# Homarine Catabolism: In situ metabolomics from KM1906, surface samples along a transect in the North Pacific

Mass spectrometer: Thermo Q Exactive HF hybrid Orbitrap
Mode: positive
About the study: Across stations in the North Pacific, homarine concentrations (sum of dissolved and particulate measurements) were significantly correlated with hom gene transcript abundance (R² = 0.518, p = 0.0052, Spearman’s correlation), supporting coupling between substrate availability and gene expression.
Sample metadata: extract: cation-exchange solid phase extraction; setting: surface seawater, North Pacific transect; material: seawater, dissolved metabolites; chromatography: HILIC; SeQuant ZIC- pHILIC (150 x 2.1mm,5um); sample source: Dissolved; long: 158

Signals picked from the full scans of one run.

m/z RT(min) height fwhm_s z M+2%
417.847 11.06 2.0e4 22 - -
73.040 11.06 1.8e4 5 - -
476.891 11.06 1.6e4 24 - -
352.909 11.07 3.7e4 68 - -
366.109 11.07 1.9e4 90 - -
477.869 11.07 1.9e4 69 - -
111.081 11.07 1.7e4 36 - -
157.122 11.07 1.6e4 9 - -
353.936 11.09 1.8e4 30 - -
357.099 11.09 1.8e4 15 - -
124.041 11.09 1.7e4 13 - -
151.062 11.09 1.5e4 9 - -
332.186 11.09 1.5e4 6 - -
574.853 11.10 1.6e4 27 - -
301.885 11.10 1.5e4 29 - -
335.978 11.12 5.0e4 77 - -
354.099 11.12 3.9e4 94 - -
187.071 11.12 2.9e4 17 - -
354.939 11.12 2.2e4 95 - -
380.859 11.12 2.1e4 51 - -
422.870 11.12 1.9e4 68 - -
136.062 11.12 1.8e4 50 - -
84.045 11.12 1.6e4 8 - -
158.081 11.12 1.5e4 6 - -
115.087 11.12 1.5e4 40 - -
114.067 11.14 2.2e4 51 - -
148.035 11.14 1.4e4 10 - -
374.853 11.15 1.9e4 31 - -
183.102 11.15 1.7e4 32 - -
129.066 11.17 3.4e4 21 - -
398.913 11.17 2.0e4 21 - -
122.072 11.17 2.0e4 95 - -
329.280 11.17 1.9e4 16 - -
274.932 11.17 1.6e4 9 - -
115.050 11.17 1.5e4 11 - -
416.848 11.20 5.3e4 110 - -
360.852 11.20 2.0e4 107 - -
314.886 11.20 1.6e4 17 - -
322.867 11.20 1.6e4 26 - -
282.119 11.20 1.5e4 9 - -
185.154 11.20 1.4e4 34 - -
232.980 11.22 3.6e4 17 - -
630.849 11.22 1.7e4 13 - -
161.009 11.23 2.6e4 52 - -
167.034 11.23 2.0e4 17 - -
357.099 11.23 1.9e4 41 - -
274.910 11.23 1.8e4 6 - -
143.107 11.23 1.8e4 20 - -
209.154 11.23 1.6e4 17 - -
227.201 11.23 1.5e4 9 - -
158.097 11.23 1.5e4 25 - -
252.025 11.25 2.4e4 24 - -
98.061 11.25 1.6e4 51 - -
180.102 11.25 1.6e4 6 - -
244.118 11.25 1.4e4 7 - -
216.160 11.25 1.4e4 9 - -
133.061 11.26 2.1e4 53 - -
185.117 11.26 1.5e4 23 - -
395.920 11.28 3.4e4 108 - -
190.082 11.28 2.7e4 16 - -
277.098 11.28 2.6e4 28 - -
436.343 11.28 1.6e4 13 - -
275.143 11.28 1.5e4 11 - -
147.076 11.29 3.0e4 22 - -
186.185 11.29 2.2e4 52 - -
304.900 11.29 1.6e4 38 - -
206.103 11.31 1.9e4 27 - -
171.102 11.31 1.7e4 66 - -
164.981 11.31 1.5e4 24 - -
272.143 11.32 2.2e4 23 - -
151.097 11.32 1.8e4 31 - -
72.045 11.32 1.7e4 54 - -
217.004 11.32 1.6e4 8 - -
130.050 11.34 2.5e4 19 - -
368.098 11.34 1.5e4 8 - -
266.181 11.34 1.4e4 9 - -
238.986 11.36 2.1e4 51 - -
73.065 11.36 1.6e4 26 - -
149.117 11.37 1.4e4 18 - -
139.027 11.39 5.8e4 69 - -
127.112 11.39 1.6e4 28 - -
241.004 11.40 1.7e4 20 - -
188.128 11.40 1.7e4 38 - -
140.107 11.40 1.7e4 32 - -
189.087 11.40 1.5e4 11 - -
496.979 11.42 2.3e4 11 - -
66.035 11.42 1.9e4 54 - -
142.996 11.42 1.8e4 52 - -
228.105 11.42 1.5e4 6 - -
227.293 11.43 1.8e4 67 - -
656.949 11.45 2.2e4 11 - -
358.201 11.45 1.7e4 18 - -
100.040 11.45 1.6e4 19 - -
103.051 11.46 2.8e4 17 - -
648.962 11.46 2.0e4 20 - -
473.056 11.46 1.9e4 12 - -
116.082 11.46 1.7e4 25 - -
564.144 11.46 1.7e4 14 - -
432.031 11.48 6.9e4 17 1 -
727.086 11.48 3.6e4 9 - -
570.985 11.48 2.3e4 18 - -
765.071 11.48 2.2e4 12 - -
805.062 11.48 1.7e4 6 - -
113.060 11.48 1.7e4 57 - -
128.082 11.48 1.4e4 44 - -
509.011 11.50 5.5e4 17 1 -
705.104 11.50 4.3e4 10 - -
374.041 11.50 3.8e4 17 - -
556.989 11.50 3.1e4 15 - -
749.068 11.50 3.0e4 8 - -
634.966 11.50 2.7e4 17 - -
360.150 11.50 2.5e4 123 - -
412.994 11.50 2.2e4 15 - -
141.074 11.50 2.0e4 25 - -
468.989 11.50 1.6e4 7 - -
155.118 11.50 1.6e4 8 - -
419.001 11.51 6.5e4 16 - -
771.049 11.53 1.9e4 9 - -
578.971 11.54 1.8e4 13 - -
530.993 11.56 4.7e4 19 - -
391.012 11.56 2.8e4 17 - -
416.051 11.56 2.3e4 14 - -
652.934 11.56 1.7e4 15 - -
124.041 11.56 1.6e4 22 - -
227.201 11.57 1.5e4 14 - -
128.107 11.62 1.7e4 36 - -
112.095 11.62 1.5e4 19 - -
60.058 11.64 4.4e4 8 - -
166.050 11.64 1.8e4 5 - -
547.916 11.64 1.5e4 23 - -
140.126 11.64 1.5e4 18 - -
105.043 11.65 7.2e4 100 - -
117.066 11.65 4.0e4 21 - -
191.074 11.67 2.8e4 14 - -
115.087 11.67 1.8e4 23 - -
360.181 11.67 1.6e4 23 - -
152.128 11.67 1.5e4 10 - -
142.948 11.68 1.7e4 47 - -
212.165 11.68 1.6e4 12 - -
136.112 11.68 1.5e4 14 - -
99.056 11.70 7.5e4 251 - -
402.885 11.70 3.2e4 11 - -
357.880 11.70 2.6e4 50 - -
322.867 11.70 1.9e4 50 - -
353.267 11.70 1.8e4 8 - -
680.481 11.70 1.7e4 15 - -
398.913 11.70 1.6e4 64 - -
147.080 11.70 1.5e4 40 - -
126.053 11.70 1.5e4 7 - -
478.865 11.71 6.7e4 52 - -
378.863 11.71 5.6e4 144 - -
353.906 11.71 3.7e4 48 - -
274.932 11.71 1.8e4 23 - -
301.884 11.71 1.7e4 45 - -
140.143 11.71 1.7e4 31 - -
366.373 11.71 1.6e4 10 - -
186.149 11.71 1.5e4 24 - -
110.060 11.73 2.3e4 29 - -
413.872 11.73 1.7e4 40 - -
229.199 11.73 1.6e4 18 - -
216.159 11.73 1.6e4 30 - -
230.916 11.73 1.5e4 7 - -
109.076 11.74 1.8e4 71 - -
339.870 11.74 1.5e4 16 - -
343.154 11.74 1.5e4 15 - -
106.050 11.76 4.4e4 19 - -
278.995 11.76 2.9e4 36 - -
253.946 11.76 1.9e4 56 - -
124.041 11.76 1.9e4 10 - -
334.090 11.76 1.5e4 95 - -
425.267 11.76 1.4e4 9 - -
353.936 11.76 1.4e4 27 - -
198.950 11.78 1.5e4 22 - -
120.003 11.81 2.0e4 14 - -
477.869 11.81 2.0e4 43 - -
150.014 11.81 2.0e4 19 - -
80.948 11.81 1.6e4 35 - -
279.903 11.82 4.4e4 136 - -
280.900 11.82 3.5e4 47 - -
360.852 11.82 2.0e4 52 - -
417.847 11.82 1.5e4 30 - -
240.918 11.84 6.2e4 52 - -
140.037 11.84 2.4e4 47 - -
319.930 11.84 1.9e4 24 - -
314.147 11.84 1.9e4 84 - -
60.058 11.85 5.4e4 10 - -
192.087 11.85 2.3e4 14 - -
294.972 11.89 6.0e4 55 - -
275.928 11.89 5.1e4 46 - -
130.050 11.89 2.1e4 31 - -
143.107 11.89 1.9e4 38 - -
84.045 11.89 1.7e4 25 - -
299.943 11.89 1.6e4 36 - -
574.853 11.89 1.6e4 24 - -
212.033 11.89 1.5e4 45 - -
438.829 11.90 4.0e4 46 - -
473.897 11.90 2.3e4 40 - -
102.067 11.90 1.8e4 42 - -
143.011 11.90 1.6e4 59 - -
294.877 11.92 1.7e4 50 - -
